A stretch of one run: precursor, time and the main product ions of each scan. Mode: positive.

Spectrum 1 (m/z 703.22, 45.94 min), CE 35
223.04[126]
249.01[52]
264.87[50]
267.00[190]
268.10[90]
281.30[207]
282.22[75]
296.89[178]
341.00[419]
342.09[256]
355.15[445]
356.14[196]
371.02[601]
372.00[324]
428.95[1000]
430.07[598]
444.97[688]
445.93[463]
518.82[77]
519.83[61]
548.91[58]
651.49[125]
665.67[85]
666.66[452]
667.56[656]
684.50[155]
685.39[185]
686.59[86]

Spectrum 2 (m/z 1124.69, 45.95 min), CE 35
994.66[43]
995.57[75]
1037.60[22]
1038.71[40]
1065.61[532]
1066.61[1000]
1067.65[58]
1096.66[30]
1105.62[112]
1106.67[237]

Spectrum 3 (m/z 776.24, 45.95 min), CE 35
248.92[123]
251.09[48]
265.00[72]
267.09[145]
281.15[1000]
297.09[56]
298.60[36]
325.01[78]
326.94[93]
341.05[261]
355.12[333]
371.04[236]
381.07[52]
388.69[68]
414.93[50]
428.97[541]
444.89[315]
502.88[768]
518.66[158]
645.44[58]
693.72[46]
701.96[191]
739.39[56]
740.55[878]
754.11[37]
757.60[70]
758.49[131]
759.52[34]

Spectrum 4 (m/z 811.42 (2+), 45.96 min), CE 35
308.27[22]
665.85[49]
666.64[79]
680.09[486]
681.00[96]
722.67[102]
723.51[25]
727.91[50]
736.62[1000]
737.46[143]
738.10[43]
787.86[95]
788.58[117]
793.21[65]
794.01[31]
801.69[67]
994.53[33]
1065.49[57]
1066.49[45]
1164.55[156]
1165.52[96]
1166.54[34]
1221.60[50]
1222.59[46]

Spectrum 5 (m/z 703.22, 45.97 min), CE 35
207.14[131]
223.13[165]
267.09[372]
268.22[126]
281.07[370]
282.11[207]
297.01[138]
314.56[82]
340.97[297]
342.07[267]
355.08[346]
356.09[249]
370.96[625]
372.00[403]
429.01[988]
430.14[1000]
444.87[697]
445.89[697]
519.00[95]
519.96[102]
553.96[145]
656.66[99]
666.53[397]
667.55[631]
680.60[78]
684.47[307]
685.43[235]
702.98[79]

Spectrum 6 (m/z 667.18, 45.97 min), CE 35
325.05[172]
341.02[433]
355.11[196]
396.07[48]
427.19[49]
427.97[61]
429.00[1000]
430.08[82]
443.17[110]
443.95[126]
445.11[152]
499.10[78]
501.19[49]
502.07[94]
517.34[78]
518.08[127]
519.10[148]
553.44[59]
607.72[65]
610.34[152]
621.52[84]
630.23[136]
631.41[156]
648.47[436]
649.43[449]
650.34[244]
651.14[544]
652.11[93]

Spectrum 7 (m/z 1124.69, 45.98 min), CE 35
994.71[44]
995.61[54]
1038.68[37]
1065.63[410]
1066.62[1000]
1067.70[69]
1096.70[34]
1105.63[99]
1106.65[250]

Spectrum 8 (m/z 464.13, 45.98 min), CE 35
191.08[42]
192.56[110]
193.17[183]
194.10[210]
194.98[1000]
207.25[75]
208.06[361]
209.03[796]
210.03[34]
211.05[133]
212.17[47]
213.16[38]
226.95[30]
267.33[28]
295.61[28]
296.51[26]
306.03[29]
325.49[29]
335.14[27]
336.66[34]
339.54[31]
371.95[26]
377.54[27]
417.40[30]
427.85[40]
431.76[39]
445.37[217]
446.20[108]

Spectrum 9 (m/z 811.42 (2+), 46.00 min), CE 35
308.18[23]
666.13[123]
666.84[30]
679.78[245]
680.54[260]
722.36[61]
722.98[65]
723.70[28]
727.71[56]
728.60[24]
736.60[1000]
737.47[178]
788.09[204]
789.02[48]
793.40[85]
794.43[24]
802.15[52]
994.47[27]
1065.49[63]
1066.54[54]
1164.57[139]
1165.57[101]
1166.68[35]
1221.56[65]
1222.71[40]
1223.80[22]

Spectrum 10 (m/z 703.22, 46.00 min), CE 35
207.15[182]
223.00[104]
224.08[115]
250.06[62]
267.07[342]
268.19[114]
281.14[213]
282.17[183]
297.05[155]
298.16[82]
314.27[82]
315.33[59]
341.10[165]
342.14[202]
355.13[246]
356.09[219]
371.03[377]
372.02[334]
428.99[748]
430.07[1000]
444.89[469]
445.93[884]
666.13[183]
666.83[215]
667.52[614]
684.54[186]
685.33[167]
685.96[54]

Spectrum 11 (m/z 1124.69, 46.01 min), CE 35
994.71[36]
995.64[71]
1038.62[36]
1065.62[543]
1066.62[1000]
1067.60[80]
1096.67[33]
1105.65[115]
1106.64[256]
1107.67[22]

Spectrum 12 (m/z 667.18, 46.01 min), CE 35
267.02[107]
311.23[62]
341.09[190]
355.01[178]
368.93[57]
427.22[116]
429.02[1000]
439.13[59]
443.09[76]
444.23[89]
445.08[217]
499.71[52]
518.08[175]
519.03[151]
529.18[56]
548.36[54]
553.60[75]
610.29[74]
620.67[101]
621.54[55]
631.06[105]
643.12[68]
644.75[59]
648.26[249]
649.29[792]
650.13[230]
651.07[271]
652.02[133]

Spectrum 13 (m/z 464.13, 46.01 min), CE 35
179.09[42]
192.10[72]
193.05[350]
194.17[372]
195.08[999]
196.16[43]
207.16[120]
208.17[302]
209.02[1000]
210.01[110]
211.09[143]
213.10[36]
226.25[45]
226.99[136]
265.20[46]
280.62[52]
379.30[41]
405.60[34]
417.06[49]
427.35[54]
431.36[29]
432.57[28]
436.58[70]
445.35[307]
446.23[208]
454.62[104]
455.41[62]
464.10[33]

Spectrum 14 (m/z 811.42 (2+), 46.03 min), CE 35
308.30[41]
439.16[35]
666.08[260]
667.04[42]
680.06[844]
680.99[180]
722.48[140]
723.16[142]
727.66[62]
728.58[53]
736.34[1000]
736.95[769]
737.58[301]
788.14[348]
789.16[47]
793.16[106]
794.07[85]
801.73[105]
994.49[65]
995.46[41]
1065.48[125]
1066.48[61]
1164.52[305]
1165.57[174]
1166.58[43]
1221.59[122]
1222.56[76]
1223.68[34]

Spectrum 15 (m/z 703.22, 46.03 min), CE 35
206.97[141]
223.15[223]
251.00[75]
267.05[153]
267.95[78]
281.14[281]
282.28[81]
296.81[88]
298.07[133]
313.97[88]
314.73[120]
326.06[74]
341.14[443]
342.08[120]
355.16[503]
356.18[184]
370.95[646]
371.93[299]
429.01[1000]
430.13[880]
444.91[821]
445.92[638]
520.05[79]
590.27[142]
666.41[661]
667.53[624]
684.47[174]
685.40[264]

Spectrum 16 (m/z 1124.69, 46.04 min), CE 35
864.48[22]
994.60[29]
995.60[69]
1038.63[44]
1065.75[399]
1066.65[1000]
1067.79[68]
1096.67[52]
1105.68[59]
1106.66[283]

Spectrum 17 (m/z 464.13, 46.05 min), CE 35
151.03[30]
179.15[46]
192.26[125]
193.10[370]
194.09[389]
195.02[1000]
207.06[106]
208.26[431]
209.07[822]
210.11[118]
211.08[266]
212.96[27]
226.22[50]
226.97[110]
235.00[27]
261.32[21]
269.70[20]
295.87[27]
392.59[22]
403.34[32]
445.26[203]
446.29[124]
449.07[39]
454.83[30]

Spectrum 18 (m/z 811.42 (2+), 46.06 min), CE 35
308.12[23]
439.17[30]
555.31[21]
666.11[170]
667.03[29]
679.81[299]
680.52[352]
681.40[27]
722.66[145]
727.32[21]
728.13[51]
736.59[1000]
737.50[204]
788.12[204]
788.93[51]
793.55[52]
801.40[22]
802.07[48]
994.39[33]
995.43[28]
1065.46[87]
1066.51[39]
1136.57[21]
1164.51[170]
1165.53[104]
1166.61[35]
1221.54[75]
1222.57[51]

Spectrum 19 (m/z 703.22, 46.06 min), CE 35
207.08[158]
223.09[223]
251.08[59]
265.04[59]
267.06[150]
281.19[283]
282.20[160]
297.08[227]
314.49[58]
325.05[88]
341.05[321]
342.11[235]
355.14[507]
356.15[334]
370.99[436]
371.97[328]
429.02[1000]
430.07[834]
444.98[881]
445.97[791]
519.17[92]
519.85[63]
626.89[74]
651.35[63]
666.62[671]
667.68[801]
684.56[225]
685.56[131]

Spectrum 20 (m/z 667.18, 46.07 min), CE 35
325.13[210]
341.10[467]
355.19[108]
413.08[125]
429.05[1000]
443.28[149]
444.17[68]
444.97[125]
502.99[115]
517.06[180]
518.02[136]
519.04[319]
553.32[81]
574.70[76]
591.98[84]
606.61[65]
621.15[109]
622.29[99]
630.30[140]
631.31[185]
638.25[106]
639.40[72]
645.31[126]
648.77[620]
649.56[377]
650.98[428]
652.14[111]
657.69[125]

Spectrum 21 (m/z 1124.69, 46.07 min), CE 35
994.55[34]
995.58[75]
1038.62[44]
1065.68[495]
1066.62[1000]
1067.63[75]
1096.66[29]
1105.62[110]
1106.65[234]
1107.59[23]

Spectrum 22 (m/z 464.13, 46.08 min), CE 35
179.16[55]
192.06[29]
193.00[318]
194.00[285]
195.08[1000]
203.24[25]
207.09[103]
208.10[285]
209.05[751]
210.15[120]
211.15[183]
213.02[46]
225.44[43]
226.79[109]
249.98[33]
288.30[24]
343.09[45]
366.87[26]
406.62[25]
418.44[25]
420.07[44]
427.58[54]
433.60[43]
434.52[56]
445.40[279]
446.25[80]
454.92[62]
463.99[33]

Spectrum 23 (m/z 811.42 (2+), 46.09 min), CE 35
308.23[53]
439.10[26]
538.24[28]
665.78[114]
666.39[78]
667.03[49]
680.14[849]
681.07[126]
722.68[176]
723.62[32]
727.81[60]
728.61[28]
736.32[826]
737.06[1000]
788.13[266]
789.16[58]
793.21[101]
794.01[89]
801.76[117]
994.47[59]
995.43[42]
1065.50[124]
1066.55[66]
1164.55[262]
1165.55[130]
1166.59[50]
1221.54[103]
1222.57[88]

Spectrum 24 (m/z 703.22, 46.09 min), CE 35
207.10[125]
223.19[171]
251.07[117]
267.12[225]
267.98[120]
281.18[307]
282.10[140]
297.01[166]
297.72[84]
341.07[259]
342.15[206]
355.09[269]
356.04[248]
371.01[533]
372.02[284]
428.96[1000]
430.05[915]
444.96[813]
445.88[632]
463.12[74]
657.27[100]
659.14[85]
666.05[98]
666.76[568]
667.63[421]
683.86[114]
684.66[140]
685.45[167]

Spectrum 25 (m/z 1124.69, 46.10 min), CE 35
864.58[20]
994.68[38]
995.63[78]
1038.64[41]
1065.84[586]
1066.69[1000]
1067.70[86]
1095.76[21]
1096.71[31]
1105.62[111]
1106.66[299]

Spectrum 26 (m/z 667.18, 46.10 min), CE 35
311.50[91]
325.05[167]
341.19[271]
355.05[227]
358.36[59]
428.38[273]
429.01[1000]
443.07[79]
444.11[117]
445.08[220]
501.13[78]
516.80[121]
518.04[295]
519.06[204]
553.26[158]
569.16[54]
581.62[54]
592.30[115]
610.47[97]
611.49[62]
620.08[62]
621.20[210]
631.31[85]
648.32[398]
649.43[695]
650.26[136]
651.02[319]
652.14[140]

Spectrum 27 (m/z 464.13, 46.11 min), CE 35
179.10[46]
191.96[43]
193.11[281]
194.05[223]
195.05[1000]
196.81[35]
207.01[170]
207.98[264]
209.02[900]
210.08[102]
210.94[112]
212.95[27]
225.98[50]
227.07[74]
230.54[26]
261.43[26]
327.38[32]
335.30[25]
370.11[36]
399.22[47]
403.49[42]
418.16[25]
435.32[52]
436.43[58]
445.33[147]
446.11[157]
447.49[81]
454.95[25]

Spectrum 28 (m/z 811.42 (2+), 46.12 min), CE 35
308.28[30]
456.33[23]
538.23[22]
665.87[91]
666.58[58]
680.10[487]
681.04[108]
722.52[133]
723.47[25]
727.66[48]
728.33[25]
736.59[1000]
737.50[210]
788.13[187]
789.03[62]
793.14[64]
794.14[42]
801.35[32]
802.01[46]
994.53[37]
995.58[24]
1065.53[59]
1066.52[40]
1164.59[174]
1165.60[86]
1166.59[42]
1221.51[61]
1222.57[46]

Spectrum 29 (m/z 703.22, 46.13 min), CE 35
207.20[131]
223.05[184]
224.12[79]
267.14[153]
268.19[95]
281.12[196]
282.08[166]
297.00[165]
298.07[62]
299.12[60]
314.55[111]
341.07[336]
342.21[223]
355.03[331]
355.96[383]
371.09[440]
372.01[415]
429.07[608]
430.00[1000]
444.94[698]
446.00[869]
575.23[60]
651.47[85]
665.88[163]
667.03[335]
667.69[479]
684.43[175]
685.55[202]

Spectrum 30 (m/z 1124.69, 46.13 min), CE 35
994.68[47]
995.61[63]
1038.67[33]
1065.62[601]
1066.62[1000]
1067.61[81]
1095.64[24]
1096.62[39]
1105.58[123]
1106.65[249]
1107.63[21]

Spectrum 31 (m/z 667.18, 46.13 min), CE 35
267.12[64]
325.20[106]
341.15[454]
355.09[192]
429.09[1000]
443.10[92]
444.27[137]
445.00[168]
501.07[143]
516.87[95]
518.06[172]
519.09[281]
553.57[135]
579.80[169]
602.72[60]
610.31[62]
619.83[82]
621.42[112]
630.64[74]
631.45[146]
634.27[122]
639.38[169]
647.72[94]
648.56[372]
649.33[332]
650.49[723]
651.33[218]
652.14[163]

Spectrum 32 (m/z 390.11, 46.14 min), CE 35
118.93[138]
135.02[89]
137.06[748]
138.17[177]
153.14[130]
164.13[182]
165.12[97]
218.22[107]
223.07[118]
234.44[98]
287.23[98]
291.99[99]
297.73[125]
308.01[1000]
316.04[236]
319.40[172]
322.05[272]
345.14[144]
346.50[216]
349.31[98]
353.46[132]
360.22[179]
362.29[90]
371.92[717]
372.66[464]
373.74[96]
382.25[144]
390.39[150]

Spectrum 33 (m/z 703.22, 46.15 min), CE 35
207.06[115]
223.14[151]
224.13[98]
267.07[297]
267.91[78]
281.13[268]
282.16[129]
296.92[231]
298.11[110]
315.53[70]
341.03[310]
342.07[169]
355.11[214]
356.00[232]
370.93[317]
371.99[384]
428.99[726]
429.94[1000]
444.94[803]
446.05[936]
463.18[71]
576.26[83]
656.11[70]
666.49[336]
667.54[781]
684.39[335]
685.33[371]
686.19[93]

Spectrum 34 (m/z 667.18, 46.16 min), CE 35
277.27[104]
279.11[104]
299.13[98]
324.61[101]
341.07[457]
354.61[120]
355.21[187]
370.91[101]
427.17[116]
428.45[326]
429.11[1000]
444.90[250]
501.96[96]
517.31[113]
518.22[141]
519.05[224]
553.39[110]
575.32[216]
610.36[145]
621.14[151]
630.25[159]
631.37[396]
634.39[144]
648.46[701]
649.39[868]
650.32[498]
651.13[435]
652.11[183]

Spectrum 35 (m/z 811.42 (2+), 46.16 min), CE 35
308.27[29]
439.36[22]
456.24[22]
538.48[22]
657.58[26]
666.14[128]
667.02[22]
680.11[537]
681.06[71]
722.63[151]
723.49[26]
727.48[30]
728.11[34]
736.57[1000]
737.54[213]
787.88[115]
788.57[111]
793.29[92]
794.16[31]
801.69[66]
994.47[43]
1065.50[74]
1066.59[34]
1164.55[163]
1165.59[89]
1166.60[39]
1221.56[69]
1222.55[38]

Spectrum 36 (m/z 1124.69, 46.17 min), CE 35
994.63[32]
995.67[91]
1038.66[43]
1065.82[512]
1066.69[1000]
1067.61[75]
1096.71[45]
1105.65[86]
1106.69[286]

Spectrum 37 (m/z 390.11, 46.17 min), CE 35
118.96[133]
120.03[37]
134.99[40]
136.95[1000]
138.10[75]
153.03[112]
163.50[36]
164.31[133]
165.04[70]
236.09[37]
275.44[38]
283.38[45]
296.47[49]
297.39[71]
307.23[35]
308.03[289]
309.02[32]
322.07[35]
342.47[36]
346.24[56]
348.42[40]
352.62[63]
354.09[51]
362.26[35]
371.29[179]
372.37[349]
373.37[38]
374.44[61]

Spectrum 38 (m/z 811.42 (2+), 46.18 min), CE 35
308.19[39]
456.18[29]
555.26[28]
666.03[221]
680.09[769]
680.97[142]
722.57[214]
723.56[46]
727.70[60]
728.44[29]
736.39[1000]
737.06[883]
737.92[66]
788.12[252]
789.09[78]
793.23[112]
793.90[49]
794.57[34]
801.75[102]
994.40[60]
995.60[32]
1065.51[99]
1066.50[71]
1164.56[239]
1165.57[157]
1166.60[46]
1221.54[103]
1222.61[71]

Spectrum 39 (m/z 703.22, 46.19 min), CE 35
207.11[95]
223.13[131]
267.11[180]
268.09[175]
281.14[182]
297.02[111]
297.97[140]
314.79[87]
341.05[408]
342.14[276]
355.18[402]
356.12[226]
371.04[500]
372.02[212]
429.08[1000]
429.93[948]
445.07[861]
445.99[489]
462.63[84]
463.96[73]
503.23[69]
520.02[92]
666.17[320]
667.59[760]
684.01[173]
684.75[147]
685.46[306]
686.66[71]

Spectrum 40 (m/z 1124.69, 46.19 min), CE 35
994.59[35]
995.64[70]
1038.69[30]
1065.72[466]
1066.65[1000]
1067.67[62]
1096.63[38]
1105.66[85]
1106.64[269]

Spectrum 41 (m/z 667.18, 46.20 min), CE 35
221.19[53]
267.04[80]
311.40[68]
324.50[87]
325.18[66]
341.04[421]
354.99[270]
410.88[60]
429.10[1000]
442.75[107]
444.06[123]
444.92[223]
517.00[112]
518.00[201]
518.98[119]
553.45[60]
607.16[60]
621.16[101]
629.52[55]
631.17[122]
632.70[60]
637.48[66]
648.44[333]
649.40[605]
650.22[281]
651.13[364]
652.14[105]
657.76[57]

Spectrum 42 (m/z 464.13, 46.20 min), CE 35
177.95[21]
178.90[22]
191.03[54]
192.26[57]
193.01[333]
194.07[395]
195.09[1000]
197.11[30]
207.13[157]
208.13[381]
209.04[919]
210.13[94]
210.98[186]
213.10[40]
225.06[23]
226.84[220]
236.07[26]
298.38[30]
337.22[45]
380.10[22]
403.13[31]
436.06[41]
440.81[21]
445.34[281]
446.38[93]
448.89[45]
454.31[88]
463.97[81]

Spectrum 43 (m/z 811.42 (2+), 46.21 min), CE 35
308.13[49]
626.39[29]
665.99[193]
666.87[39]
680.09[836]
681.12[109]
722.60[178]
723.58[64]
727.80[29]
736.37[1000]
737.05[819]
737.90[71]
788.07[262]
789.06[77]
793.18[101]
794.02[81]
801.62[79]
994.46[64]
995.46[39]
1065.45[126]
1066.59[74]
1067.52[31]
1164.49[278]
1165.54[153]
1166.55[48]
1221.58[94]
1222.59[78]
1223.56[38]

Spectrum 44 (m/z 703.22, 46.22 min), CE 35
207.16[102]
223.04[176]
224.00[85]
266.93[148]
268.11[67]
281.18[209]
282.10[104]
296.95[83]
297.78[61]
325.11[97]
341.04[351]
342.12[262]
355.15[293]
356.10[175]
370.97[459]
371.84[449]
428.95[1000]
430.14[829]
444.85[714]
445.96[785]
518.87[85]
520.06[100]
553.85[61]
651.70[88]
666.75[400]
667.58[597]
684.59[333]
685.47[119]

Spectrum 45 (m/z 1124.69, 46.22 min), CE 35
994.61[28]
995.67[61]
1038.67[24]
1065.59[244]
1066.61[1000]
1067.70[58]
1096.63[35]
1105.59[54]
1106.62[232]

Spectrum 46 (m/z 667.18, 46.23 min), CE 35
325.04[206]
341.05[447]
355.17[93]
412.29[52]
427.09[53]
427.95[53]
428.95[1000]
443.03[53]
444.03[94]
445.20[74]
485.13[69]
501.16[65]
503.27[53]
517.29[131]
518.03[124]
518.95[147]
574.23[69]
609.16[52]
610.27[53]
620.30[60]
621.39[77]
624.37[64]
625.82[58]
635.11[89]
648.49[431]
649.47[426]
650.80[393]
652.16[87]

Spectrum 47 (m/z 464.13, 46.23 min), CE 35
180.21[33]
192.06[40]
192.97[325]
193.94[477]
195.08[1000]
197.03[31]
207.25[239]
208.21[475]
209.03[895]
210.01[104]
211.00[97]
213.13[56]
225.18[30]
226.13[65]
226.99[83]
249.92[42]
261.27[29]
280.17[27]
282.33[29]
394.34[27]
402.28[35]
421.99[52]
427.47[69]
435.89[83]
445.43[325]
446.32[129]
446.97[46]
463.77[63]

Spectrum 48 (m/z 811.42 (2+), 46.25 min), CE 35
308.22[21]
456.32[21]
538.39[23]
666.08[107]
680.07[507]
681.08[84]
722.37[29]
723.09[94]
728.00[39]
736.60[1000]
737.58[152]
787.85[94]
788.59[109]
793.32[54]
794.07[50]
801.30[21]
801.91[39]
994.40[37]
995.42[21]
1065.48[67]
1066.53[52]
1164.55[169]
1165.54[100]
1166.56[25]
1221.64[57]
1222.66[41]

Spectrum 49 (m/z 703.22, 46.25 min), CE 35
207.27[182]
208.06[113]
223.01[231]
224.01[106]
267.08[227]
281.13[470]
282.12[178]
297.25[154]
298.11[117]
341.18[219]
342.11[125]
355.11[499]
356.08[295]
370.96[483]
371.91[189]
429.08[870]
430.10[671]
444.97[720]
445.96[1000]
519.77[128]
634.76[186]
656.91[104]
666.47[403]
667.15[226]
667.76[654]
684.57[397]
685.42[372]
686.28[120]

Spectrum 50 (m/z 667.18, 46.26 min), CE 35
311.35[67]
341.07[472]
355.03[105]
368.80[40]
371.09[64]
413.39[53]
426.66[50]
428.97[1000]
442.98[54]
444.09[94]
445.04[108]
512.01[52]
516.51[75]
518.03[109]
519.02[184]
525.69[43]
558.37[42]
566.38[43]
609.45[130]
621.30[73]
623.72[57]
631.50[43]
648.51[445]
649.28[238]
649.92[284]
650.96[353]
652.16[47]
666.90[61]

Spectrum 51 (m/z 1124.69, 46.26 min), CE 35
864.52[26]
994.90[22]
995.66[73]
1038.63[45]
1065.79[415]
1066.64[1000]
1067.62[67]
1096.60[28]
1105.81[94]
1106.66[259]

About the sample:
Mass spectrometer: LTQ-FT (Thermo Fisher Scientific)
This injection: a blank or control run
Dataset: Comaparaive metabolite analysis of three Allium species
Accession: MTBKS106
